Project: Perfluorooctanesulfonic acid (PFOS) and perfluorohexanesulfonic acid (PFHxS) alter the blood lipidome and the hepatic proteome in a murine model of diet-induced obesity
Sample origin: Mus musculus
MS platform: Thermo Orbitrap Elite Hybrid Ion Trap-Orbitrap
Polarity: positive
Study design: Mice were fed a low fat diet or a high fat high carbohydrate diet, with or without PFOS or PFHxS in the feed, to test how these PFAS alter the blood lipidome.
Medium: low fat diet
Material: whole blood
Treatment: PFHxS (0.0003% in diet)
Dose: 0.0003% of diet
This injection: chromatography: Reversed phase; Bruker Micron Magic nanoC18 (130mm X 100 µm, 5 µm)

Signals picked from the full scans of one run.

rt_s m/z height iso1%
3065 768.588 9.4e3 -
3065 814.557 8.7e3 -
3065 798.562 8.6e3 -
3065 413.267 7.9e3 -
3065 812.539 7.7e3 -
3065 770.604 6.7e3 -
3065 707.540 6.0e3 -
3065 693.135 5.3e3 -
3065 485.113 4.9e3 -
3069 780.551 1.6e4 -
3069 718.537 1.5e4 -
3069 744.588 1.5e4 -
3069 794.565 1.4e4 49
3069 788.541 1.3e4 56
3069 811.666 1.1e4 -
3069 757.555 1.0e4 -
3069 568.338 1.0e4 -
3069 480.308 9.8e3 -
3069 804.549 9.6e3 58
3069 805.261 9.4e3 -
3069 917.160 9.2e3 65
3069 744.552 7.1e3 -
3069 604.140 6.2e3 -
3069 393.297 6.1e3 -
3069 818.588 5.7e3 -
3069 687.181 5.2e3 -
3073 772.620 5.5e3 -
3078 828.549 1.6e4 58
3078 706.536 1.2e4 -
3078 730.574 7.6e3 -
3078 740.555 6.1e3 -
3078 608.391 5.3e3 -
3082 496.340 1.4e4 43
3082 804.261 1.3e4 -
3082 631.564 1.3e4 53
3082 725.555 1.2e4 -
3082 675.541 1.1e4 -
3082 383.331 1.0e4 -
3082 755.577 1.0e4 -
3082 785.650 9.8e3 -
